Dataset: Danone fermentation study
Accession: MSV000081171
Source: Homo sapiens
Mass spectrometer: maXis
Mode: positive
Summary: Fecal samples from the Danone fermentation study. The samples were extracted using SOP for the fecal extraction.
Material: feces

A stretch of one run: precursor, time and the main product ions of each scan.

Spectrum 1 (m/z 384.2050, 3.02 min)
# Abundant, >30%
384.2037
# Less abundant, 5-30%
382.2064,258.1331,89.0590
# Low abundance, <5%
382.1266,365.1946,267.1593,239.1447,197.1068,133.0879

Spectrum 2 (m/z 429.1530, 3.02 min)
# Abundant, >30%
429.1567,232.0681
# Less abundant, 5-30%
427.2595,427.2174,427.1584,327.0950,303.1688,299.0957,229.1333,120.0817

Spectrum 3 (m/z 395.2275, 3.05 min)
# Abundant, >30%
210.1160,188.1015,177.1093,144.0771,133.0858,89.0592
# Less abundant, 5-30%
393.2202,232.1324,221.1388,166.0884

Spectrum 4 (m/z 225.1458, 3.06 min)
# Abundant, >30%
225.1461
# Less abundant, 5-30%
209.1534,194.0394,194.0125,191.1062,186.0742,180.0419,178.0357,136.0677,121.0944

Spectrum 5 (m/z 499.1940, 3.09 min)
# Abundant, >30%
499.1994
# Less abundant, 5-30%
497.1886,496.1869,450.1074,327.1430,317.6924,233.0820,219.1339,199.0743,175.1227

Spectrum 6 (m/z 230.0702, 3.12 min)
# Abundant, >30%
230.0701,105.0335
# Less abundant, 5-30%
225.0634,215.0223,207.0532,197.0120,181.0364,179.0017,150.0621,149.0589

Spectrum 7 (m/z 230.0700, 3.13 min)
# Abundant, >30%
230.0702,105.0340
# Less abundant, 5-30%
225.0627,215.0224,197.0114,181.0367,179.0009,163.0266,150.0629,149.0591

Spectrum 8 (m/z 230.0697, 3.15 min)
# Abundant, >30%
230.0709,215.0220,105.0331
# Less abundant, 5-30%
225.0631,207.0547,197.0100,179.0010,163.0276,150.0653,149.0581

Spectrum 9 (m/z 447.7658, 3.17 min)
# Abundant, >30%
439.2545,235.0824,234.0805,233.0750,232.1293,210.1184,177.1122,166.0877,133.0852,89.0581

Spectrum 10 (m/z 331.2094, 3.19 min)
# Abundant, >30%
331.2088,149.0597
# Less abundant, 5-30%
329.1946,230.0796,105.0331
# Low abundance, <5%
329.1532,308.7629,203.1436,201.0655,197.0148

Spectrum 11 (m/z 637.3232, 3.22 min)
# Abundant, >30%
637.3246,344.1715,343.1647
# Less abundant, 5-30%
512.2435,469.2585,345.1753,285.1616,271.1421
# Low abundance, <5%
470.2601,270.1347

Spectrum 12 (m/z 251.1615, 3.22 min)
# Abundant, >30%
251.1602
# Less abundant, 5-30%
229.0494
# Low abundance, <5%
240.0778,224.9764,215.0983,205.0889,197.0315,159.0833,99.0442,81.0677

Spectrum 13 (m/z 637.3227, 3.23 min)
# Abundant, >30%
637.3210,344.1714,343.1661
# Less abundant, 5-30%
635.3135,512.2359,469.2567,447.0957,346.1812,345.1732,271.1480

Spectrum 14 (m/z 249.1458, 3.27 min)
# Abundant, >30%
249.1475
# Less abundant, 5-30%
246.0638,223.0465,215.0215,207.1123,197.0093,192.0749,189.0537,164.0371,157.1072

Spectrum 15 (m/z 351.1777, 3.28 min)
# Abundant, >30%
351.1806,235.0953
# Less abundant, 5-30%
349.2052,349.1696,294.1426,293.1311,277.0991,209.0653,137.0618,126.0924

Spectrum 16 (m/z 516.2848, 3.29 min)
# Abundant, >30%
516.2833
# Less abundant, 5-30%
513.7885,513.2719,133.0842
# Low abundance, <5%
505.2964,254.1438,210.1165,188.1062,177.1132,89.0615

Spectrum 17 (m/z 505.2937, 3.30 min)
# Abundant, >30%
221.1354,188.1024,166.0930,144.0770,133.0856,89.0588
# Less abundant, 5-30%
254.1460,232.1306,210.1149,177.1132

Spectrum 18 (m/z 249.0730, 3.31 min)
# Abundant, >30%
249.0734,216.1391,211.0322,209.0741,204.9955,203.0334,188.0391,129.0496,123.0400
# Less abundant, 5-30%
214.9863

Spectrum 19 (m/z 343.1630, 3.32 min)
# Abundant, >30%
343.1655,163.0759
# Less abundant, 5-30%
105.0347
# Low abundance, <5%
315.1693,315.1348,307.1898,164.0811,163.0431,127.0833,107.0802

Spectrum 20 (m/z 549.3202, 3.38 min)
# Abundant, >30%
337.1042
# Less abundant, 5-30%
339.1079,338.1093,233.0789,210.1159,188.1011,177.1102,133.0871,89.0588
# Low abundance, <5%
549.3139

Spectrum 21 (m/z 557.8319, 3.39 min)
# Abundant, >30%
557.8352,555.8571,549.8333,549.3146,221.1375,210.1173,177.1100,133.0847,89.0607
# Less abundant, 5-30%
144.0771

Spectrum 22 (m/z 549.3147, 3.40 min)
# Abundant, >30%
337.1030
# Less abundant, 5-30%
338.1069,233.0770,210.1134,177.1127,133.0852
# Low abundance, <5%
546.2949,233.1158,188.1031,166.0894

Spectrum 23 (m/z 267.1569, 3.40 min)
# Abundant, >30%
267.1561
# Less abundant, 5-30%
263.1065,245.1308,233.0935,192.0904,183.0346,154.0334,152.1183,127.1094,113.0633

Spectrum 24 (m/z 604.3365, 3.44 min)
# Abundant, >30%
604.3381
# Less abundant, 5-30%
602.3605,601.8599,289.1062
# Low abundance, <5%
593.8428,593.3373,337.0995,177.1131,133.0872,89.0604

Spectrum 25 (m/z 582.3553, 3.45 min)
# Abundant, >30%
243.1501,221.1391,199.1272,177.1118,133.0851,89.0603
# Less abundant, 5-30%
178.1128,146.0922,134.0899,124.0810

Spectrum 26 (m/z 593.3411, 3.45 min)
# Abundant, >30%
593.3337,591.3145,345.1803,133.0869,89.0597
# Less abundant, 5-30%
468.2488,343.1627,188.1029,177.1111,166.0878

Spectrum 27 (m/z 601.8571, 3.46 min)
# Abundant, >30%
601.8564,599.3584,599.2465,335.1417,285.1835,221.1369,199.1291,177.1138,133.0847,89.0612

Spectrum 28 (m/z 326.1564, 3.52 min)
# Abundant, >30%
326.1559,221.1183
# Less abundant, 5-30%
291.1977,242.1598,239.1281,222.1174,195.1464,149.0624,145.0646,112.0768

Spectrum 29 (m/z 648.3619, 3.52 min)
# Abundant, >30%
648.3633,337.1041
# Less abundant, 5-30%
646.3843,645.8896,637.3801,338.1063,180.1033,133.0836
# Low abundance, <5%
646.8561,144.0795

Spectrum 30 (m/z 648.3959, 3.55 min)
# Abundant, >30%
337.1024
# Less abundant, 5-30%
338.1091,221.1364,199.1250,177.1121,133.0844,89.0600
# Low abundance, <5%
645.2581,417.9175,256.1592

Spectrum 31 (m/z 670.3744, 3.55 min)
# Abundant, >30%
670.3752
# Less abundant, 5-30%
668.3980,668.3351,667.8955,667.8430,347.1812,309.1637,276.1552,180.1060,144.0741

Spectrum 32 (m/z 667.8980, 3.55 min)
# Abundant, >30%
667.8959,665.4102,659.3867,260.0909,89.0598
# Less abundant, 5-30%
502.7319,366.1380,351.1336,337.1020,123.0406

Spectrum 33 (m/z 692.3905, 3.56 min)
# Abundant, >30%
692.3880
# Less abundant, 5-30%
690.8611,690.4427,689.9203,689.3851,681.9000,351.2123,337.0980,166.0849,89.0639

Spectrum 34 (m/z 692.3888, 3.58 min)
# Abundant, >30%
692.3863,690.4203
# Less abundant, 5-30%
689.9188,681.3884,353.1528,271.0843,177.1130,144.0776,133.0858,89.0591

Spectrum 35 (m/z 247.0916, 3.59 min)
# Abundant, >30%
247.0944
# Less abundant, 5-30%
211.1404,203.1154,185.1451,164.0618,159.0321,149.0254,125.0102,121.0678
# Low abundance, <5%
229.0552

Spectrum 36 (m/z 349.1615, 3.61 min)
# Abundant, >30%
349.1626
# Less abundant, 5-30%
347.1809,347.0927,210.1116,149.0599
# Low abundance, <5%
296.1026,257.1277,249.7492,182.1122,101.0238

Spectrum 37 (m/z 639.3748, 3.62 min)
# Abundant, >30%
639.3793,594.3317,593.3362,468.2498
# Less abundant, 5-30%
469.2572,344.1705,343.1664,301.1574,211.1252,180.1008

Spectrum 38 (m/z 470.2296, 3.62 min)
# Abundant, >30%
470.2312,345.1442
# Less abundant, 5-30%
468.3010,468.2718,467.2383,346.1443,317.1528,261.1014,213.0998,144.0754

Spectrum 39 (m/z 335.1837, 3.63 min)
# Abundant, >30%
335.1841
# Less abundant, 5-30%
307.9017,150.0645,149.0623
# Low abundance, <5%
333.1661,273.0417,247.1722,215.0223,197.1007,190.0934

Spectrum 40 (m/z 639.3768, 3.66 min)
# Abundant, >30%
639.3793,594.3344,593.3328,468.2501
# Less abundant, 5-30%
595.3453,469.2510,344.1711,343.1692,301.1532,285.1592

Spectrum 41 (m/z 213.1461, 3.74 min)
# Abundant, >30%
213.1475,150.0605,149.0599
# Less abundant, 5-30%
163.1814,136.1184,130.0832,105.0378,100.0498,99.0533,83.0725

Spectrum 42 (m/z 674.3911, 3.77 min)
# Abundant, >30%
674.3902
# Less abundant, 5-30%
551.3016,550.3061,549.3067,425.2343,424.2243,365.1353,343.1652,337.1079,257.1322

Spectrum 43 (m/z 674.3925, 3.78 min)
# Abundant, >30%
674.3939
# Less abundant, 5-30%
550.3126,549.3060,424.2243,423.2108,365.1348,337.1058,257.1298,180.0983,126.0965

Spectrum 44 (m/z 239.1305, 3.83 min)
# Abundant, >30%
163.0750,105.0332
# Less abundant, 5-30%
164.0783
# Low abundance, <5%
239.1267,223.0241,221.1437,207.1021,158.0865,107.0829,79.0530

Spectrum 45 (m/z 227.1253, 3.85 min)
# Abundant, >30%
227.1246,105.0342
# Less abundant, 5-30%
217.0729,216.0963,211.1036,209.1557,201.0148,197.1543,135.0899,130.9994

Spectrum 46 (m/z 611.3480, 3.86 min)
# Abundant, >30%
180.1020
# Less abundant, 5-30%
609.3260,608.3007,484.2458,446.1629,305.1811,304.1750,303.1670,297.0820,259.1674

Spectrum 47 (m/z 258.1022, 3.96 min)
# Abundant, >30%
258.1027,215.0231,197.0127
# Less abundant, 5-30%
206.0880,197.0826,179.0020,164.0782,163.0759,105.0339
# Low abundance, <5%
145.0690

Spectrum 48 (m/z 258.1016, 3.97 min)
# Abundant, >30%
258.1017,215.0236,197.0120,164.0786,163.0768
# Less abundant, 5-30%
206.0892,197.0812,179.0012,160.9911,105.0336

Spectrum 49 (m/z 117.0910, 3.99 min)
# Abundant, >30%
92.9478

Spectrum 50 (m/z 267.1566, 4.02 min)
# Abundant, >30%
267.1563
# Less abundant, 5-30%
249.1426,207.1405
# Low abundance, <5%
265.1937,245.0956,231.1491,163.0754,115.0075,109.1011,93.0706

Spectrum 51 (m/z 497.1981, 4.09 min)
# Abundant, >30%
261.1089
# Less abundant, 5-30%
497.2028,437.1755,262.1131,259.0932
# Low abundance, <5%
495.2986,495.2210,377.1603,317.1347,311.1849

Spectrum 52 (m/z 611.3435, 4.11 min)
# Abundant, >30%
611.3474,293.1877,275.1774,168.1017,150.0910
# Less abundant, 5-30%
609.3212,294.1896,291.1718,194.0797,169.1061

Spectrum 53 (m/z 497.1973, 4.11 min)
# Abundant, >30%
497.2010,261.1090,259.0948
# Less abundant, 5-30%
437.1771,377.1585,317.1405,262.1098,260.0965,175.1114
# Low abundance, <5%
133.0997

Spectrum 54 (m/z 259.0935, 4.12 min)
# Abundant, >30%
259.0936
# Low abundance, <5%
246.1224

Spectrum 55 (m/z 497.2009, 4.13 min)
# Abundant, >30%
261.1088,259.0936
# Less abundant, 5-30%
497.2032,260.0958
# Low abundance, <5%
438.1771,437.1858,317.1417,262.1129,191.0880,175.1118

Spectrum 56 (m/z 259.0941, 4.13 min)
# Abundant, >30%
259.0932
# Low abundance, <5%
137.0595

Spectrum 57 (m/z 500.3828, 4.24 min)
# Abundant, >30%
261.1090
# Less abundant, 5-30%
498.2012,497.1995,483.3485,437.1683,293.1846,262.1118,260.0996,233.0790,117.0932

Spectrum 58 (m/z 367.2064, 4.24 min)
# Abundant, >30%
365.1347
# Less abundant, 5-30%
365.1919,365.0599,360.7043,207.1052,105.0325
# Low abundance, <5%
349.2130,331.1861,229.1284,168.0814

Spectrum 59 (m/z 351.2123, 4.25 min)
# Abundant, >30%
351.2167
# Less abundant, 5-30%
349.1936
# Low abundance, <5%
348.7138,317.0880,259.0928,247.0783,215.0200,185.0989,146.9384,141.1317

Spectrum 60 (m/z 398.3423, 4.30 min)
# Abundant, >30%
398.3425
# Low abundance, <5%
398.2445

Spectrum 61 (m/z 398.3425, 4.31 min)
# Abundant, >30%
398.3421
# Low abundance, <5%
398.2380,397.2429

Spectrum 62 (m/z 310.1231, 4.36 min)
# Abundant, >30%
310.1208,166.9557,118.0313,116.0150
# Less abundant, 5-30%
308.1880,254.0584,223.0185,184.9661,168.9547,100.0220

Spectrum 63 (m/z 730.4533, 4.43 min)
# Abundant, >30%
730.4584,605.3747
# Less abundant, 5-30%
728.3325,632.2177,606.3663,479.2581,408.7399,313.1939,81.0342,79.0572

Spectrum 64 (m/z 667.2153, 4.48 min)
# Abundant, >30%
353.0997,337.1058
# Less abundant, 5-30%
354.0993,338.1089
# Low abundance, <5%
665.3406,369.2232,355.1049,351.1700,347.1379,335.1762

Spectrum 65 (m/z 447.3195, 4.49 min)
# Abundant, >30%
445.2716,445.2357,341.1089,337.1210,229.0664,223.0969,193.0859,149.0579,149.0242,131.0583

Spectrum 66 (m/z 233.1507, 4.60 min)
# Abundant, >30%
233.1512
# Less abundant, 5-30%
205.0541,203.0565,105.0305,81.0362

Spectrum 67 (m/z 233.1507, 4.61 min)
# Abundant, >30%
233.1497
# Less abundant, 5-30%
231.2429,231.0267,225.0791,215.1274,209.0653,175.0934,133.9876,132.0852,105.0331

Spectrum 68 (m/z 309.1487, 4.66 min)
# Abundant, >30%
309.1442,235.0726,162.0681
# Less abundant, 5-30%
255.1011,229.1001,179.0889,161.0593,147.0834,141.0935,107.0490

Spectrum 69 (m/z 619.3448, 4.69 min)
# Abundant, >30%
619.3507,315.1681,202.0844
# Less abundant, 5-30%
337.0992,327.1697,316.1702,313.1490,277.1798,180.0988,148.0721

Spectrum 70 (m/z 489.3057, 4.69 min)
# Abundant, >30%
489.3036
# Less abundant, 5-30%
487.2738,430.1979,389.2010,384.1891,285.0602,269.1325,261.1095,227.9819,147.1190

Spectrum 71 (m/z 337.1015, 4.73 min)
# Abundant, >30%
337.1046
# Less abundant, 5-30%
335.2196
# Low abundance, <5%
335.1678,335.0950,269.1377,249.1821,171.1072,149.8750,149.0604,139.0762

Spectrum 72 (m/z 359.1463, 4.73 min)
# Abundant, >30%
359.1505,163.0734
# Less abundant, 5-30%
357.1537,286.9909,279.1938,241.1703,152.1272,141.0684,132.0756,105.0333

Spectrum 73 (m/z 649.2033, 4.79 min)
# Abundant, >30%
337.1042
# Less abundant, 5-30%
338.1084,336.0880,335.0868
# Low abundance, <5%
629.3279,467.2133,446.2278,365.1264,339.1085,337.0503

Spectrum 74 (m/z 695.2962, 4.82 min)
# Abundant, >30%
695.2875,635.2707
# Less abundant, 5-30%
693.4501,575.2476,552.2772,515.2216,385.2619,337.1025,253.1603,181.1020

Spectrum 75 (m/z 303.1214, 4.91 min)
# Abundant, >30%
303.1175
# Less abundant, 5-30%
295.1986,286.2211,285.2217,283.2407,258.1643,227.2069,189.1700,155.0298,105.0718

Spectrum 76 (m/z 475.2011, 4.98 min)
# Abundant, >30%
475.2070,473.2052,163.0746
# Less abundant, 5-30%
473.3317,361.1251,257.1047,235.1331,173.1325,161.0346,149.0622

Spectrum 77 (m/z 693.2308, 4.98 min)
# Abundant, >30%
338.1096,337.1064
# Less abundant, 5-30%
672.2916,521.7286,428.2646,381.1892,381.1277,379.1395,357.2152,79.0552

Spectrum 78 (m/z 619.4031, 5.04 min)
# Abundant, >30%
619.4033
# Less abundant, 5-30%
617.3544,617.3257,365.1433,338.1309,337.1019,306.1767,294.9820,179.0631,131.0912

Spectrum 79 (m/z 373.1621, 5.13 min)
# Abundant, >30%
373.1652,149.0596
# Less abundant, 5-30%
371.2659,275.1985,268.2694,259.1193,207.0037,179.0683,157.0823,135.0904

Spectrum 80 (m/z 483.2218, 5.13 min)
# Abundant, >30%
483.2181
# Less abundant, 5-30%
481.2729,481.2222,238.1627,225.1061,189.1212,183.1085,165.0900,133.0911,99.1208

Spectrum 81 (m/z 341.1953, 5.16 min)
# Abundant, >30%
341.1920,163.0749
# Less abundant, 5-30%
339.1137,161.0083,105.0353
# Low abundance, <5%
339.1744,281.0531,242.0998,195.1892,133.1022

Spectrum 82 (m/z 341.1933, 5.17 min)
# Abundant, >30%
341.1948
# Less abundant, 5-30%
339.1765,339.1133,163.0751
# Low abundance, <5%
339.2546,294.2190,285.1283,269.1293,164.0809,153.1288

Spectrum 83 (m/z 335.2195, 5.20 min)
# Abundant, >30%
335.2188
# Low abundance, <5%
333.2064,316.0977,308.2585,294.2501,281.2106,167.8115,149.0629,95.0867,84.0804

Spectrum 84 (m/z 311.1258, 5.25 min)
# Abundant, >30%
311.1242,149.0609
# Less abundant, 5-30%
309.1286,293.2037,277.2107,167.1069,155.1080,150.0643,142.9374,105.0354

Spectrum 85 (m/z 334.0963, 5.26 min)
# Abundant, >30%
149.0595
# Less abundant, 5-30%
334.0966,150.0631,105.0334
# Low abundance, <5%
215.0221,197.0119,179.0009,151.0649

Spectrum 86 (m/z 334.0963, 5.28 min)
# Abundant, >30%
149.0597
# Less abundant, 5-30%
334.0963,150.0627,105.0337
# Low abundance, <5%
215.0217,197.0123,151.0641

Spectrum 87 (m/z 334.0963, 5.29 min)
# Abundant, >30%
149.0595
# Less abundant, 5-30%
334.0961,150.0631,105.0335
# Low abundance, <5%
215.0228,197.0103,179.0007

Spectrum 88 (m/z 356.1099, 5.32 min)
# Abundant, >30%
356.1082,149.0599
# Less abundant, 5-30%
215.0185,105.0335
# Low abundance, <5%
311.0770,285.0692,197.0101,167.1027,150.0636,149.1354

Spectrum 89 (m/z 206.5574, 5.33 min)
# Abundant, >30%
204.0546,105.0332
# Less abundant, 5-30%
197.0109,195.0480,179.0018,166.1181,160.9925,106.0357
# Low abundance, <5%
104.8960,83.0600

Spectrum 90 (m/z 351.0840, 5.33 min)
# Abundant, >30%
351.0873,149.0604
# Less abundant, 5-30%
334.2097,318.1665,286.3582,267.0952,149.0393,105.0338,95.0503,94.9925

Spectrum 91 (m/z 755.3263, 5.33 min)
# Abundant, >30%
441.2094,440.2773,337.1053
# Less abundant, 5-30%
445.2343,442.2155,441.2772,441.1489,440.2365,338.1082,299.2583

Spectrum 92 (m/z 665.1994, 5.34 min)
# Abundant, >30%
337.1059
# Less abundant, 5-30%
373.2286,353.0800,338.1096
# Low abundance, <5%
355.2090,354.0831,351.1230,351.0882,339.1167,149.0605

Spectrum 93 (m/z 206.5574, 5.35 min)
# Abundant, >30%
197.0142,105.0345
# Less abundant, 5-30%
204.0555,187.1152,166.1057,160.9918,150.9908,137.0658,95.0510,89.9569

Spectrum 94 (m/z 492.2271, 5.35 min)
# Abundant, >30%
334.0976
# Less abundant, 5-30%
475.1090,335.1004,215.0221,197.0122,179.0014,149.0604,105.0332
# Low abundance, <5%
371.0800,160.9912

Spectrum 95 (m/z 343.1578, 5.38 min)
# Abundant, >30%
343.1600,163.0735,149.0614,105.0341
# Less abundant, 5-30%
341.1850,285.0249,267.0170,265.0098,164.0749,150.9829

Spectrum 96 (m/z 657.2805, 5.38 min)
# Abundant, >30%
343.1552,340.1131,339.1114,338.1075,337.1046
# Less abundant, 5-30%
655.2976,344.1556,341.1916
# Low abundance, <5%
340.1925,105.0298

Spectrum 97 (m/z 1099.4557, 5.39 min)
# Abundant, >30%
1099.4535
# Less abundant, 5-30%
1039.4401,980.4219,979.4240,919.4011,859.3701,799.3505,477.2730
# Low abundance, <5%
739.3197,657.3382

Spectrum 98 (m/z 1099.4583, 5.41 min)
# Abundant, >30%
1099.4565
# Less abundant, 5-30%
1040.4346,1039.4266,979.4144,920.3933,919.4091,537.2935,477.2614,357.2237,193.1012

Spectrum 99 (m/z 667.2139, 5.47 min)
# Abundant, >30%
337.1043
# Less abundant, 5-30%
373.2287,353.0942,339.2485,338.1071,233.0813
# Low abundance, <5%
391.2289,371.2125,355.2192,339.1100

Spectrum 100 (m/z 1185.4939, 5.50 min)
# Abundant, >30%
1185.4929
# Less abundant, 5-30%
1126.4722,1125.4794,1066.4496,1065.4540,181.0974
# Low abundance, <5%
1006.4374,1005.4125,765.3484,705.3248

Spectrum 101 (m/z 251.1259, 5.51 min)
# Abundant, >30%
251.1271
# Less abundant, 5-30%
249.1858,164.9340
# Low abundance, <5%
234.1360,233.1820,217.1768,195.0244,134.0618,131.0821,79.0514

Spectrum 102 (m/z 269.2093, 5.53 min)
# Abundant, >30%
269.2083
# Less abundant, 5-30%
251.2045,249.0655,246.0716,231.1090,231.0553,222.7812,213.0470,127.1142,125.9944

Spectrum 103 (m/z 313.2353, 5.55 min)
# Abundant, >30%
313.2342,149.0594
# Less abundant, 5-30%
293.2099,253.1415,105.0337
# Low abundance, <5%
295.2240,294.2163,279.2367,254.1451,150.0653

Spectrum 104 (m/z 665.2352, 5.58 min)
# Abundant, >30%
351.1201,337.1053
# Less abundant, 5-30%
352.1256,338.1084
# Low abundance, <5%
663.4384,353.1379,353.0821,339.1081,262.1208,149.0566

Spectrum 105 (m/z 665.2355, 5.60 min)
# Abundant, >30%
351.1203,337.1038
# Less abundant, 5-30%
352.1221,338.1072
# Low abundance, <5%
663.4105,353.1228,352.0816,339.1087,335.1227,184.0736

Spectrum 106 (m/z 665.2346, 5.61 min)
# Abundant, >30%
351.1210,337.1042
# Less abundant, 5-30%
352.1233,338.1081
# Low abundance, <5%
663.4214,651.6820,353.1262,339.1104,337.0082,335.1263

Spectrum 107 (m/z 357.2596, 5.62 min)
# Abundant, >30%
357.2615
# Less abundant, 5-30%
355.2820
# Low abundance, <5%
355.1998,347.2271,341.1688,271.1265,234.0697,163.0774,123.0783,105.0317

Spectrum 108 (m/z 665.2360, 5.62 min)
# Abundant, >30%
351.1195,337.1035
# Less abundant, 5-30%
663.4299,352.1241,338.1092
# Low abundance, <5%
661.8854,639.3700,353.1195,339.1140,133.0858

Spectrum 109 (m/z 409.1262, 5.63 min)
# Abundant, >30%
409.1222
# Less abundant, 5-30%
407.3266,407.2852,407.2418,407.1476,390.2391,389.3105,345.6779,252.0132,123.0430

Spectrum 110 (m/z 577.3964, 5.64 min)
# Abundant, >30%
577.3918,337.1060,261.1075
# Less abundant, 5-30%
575.3724,574.3361,365.1337,338.1035,262.1179,166.0878,89.0600

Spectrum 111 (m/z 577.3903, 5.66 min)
# Abundant, >30%
577.3928,337.1046,261.1090
# Less abundant, 5-30%
575.3802,575.3156,574.4147,338.1082,267.1591,149.0586,133.0980

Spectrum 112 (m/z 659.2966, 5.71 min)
# Abundant, >30%
345.1816
# Less abundant, 5-30%
346.1855,337.1073
# Low abundance, <5%
347.1878,343.2272,338.0993,307.0956,244.0894,177.1130,133.0849

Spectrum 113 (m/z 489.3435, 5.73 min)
# Abundant, >30%
489.3394
# Less abundant, 5-30%
487.2755,455.3452,453.3435,425.2664,407.4555,306.1569,265.1931,121.1022,93.0618

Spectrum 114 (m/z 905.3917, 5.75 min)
# Abundant, >30%
905.3953
# Less abundant, 5-30%
846.3820,845.3599,666.3007,545.2559,449.7900,403.2393,303.2018,209.1346,169.0779

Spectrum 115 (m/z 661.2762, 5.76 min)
# Abundant, >30%
347.1609,337.1014
# Less abundant, 5-30%
517.3049,423.6841,379.1806,365.1330,348.1590,345.1778,291.0933,89.0584

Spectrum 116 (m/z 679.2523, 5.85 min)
# Abundant, >30%
365.1351,337.1043
# Less abundant, 5-30%
676.9029,676.4004,366.1363,338.1067
# Low abundance, <5%
677.4040,367.1400,339.1126

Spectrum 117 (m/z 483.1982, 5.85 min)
# Abundant, >30%
483.2018
# Less abundant, 5-30%
481.3072,481.2177,480.3130,365.1313,340.2935,339.2905,313.2704,233.0780,224.1384

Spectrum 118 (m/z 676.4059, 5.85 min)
# Abundant, >30%
365.1363,337.1045
# Less abundant, 5-30%
676.4024,366.1381,338.1074
# Low abundance, <5%
674.4238,673.9210,335.2216,331.1898,177.1118
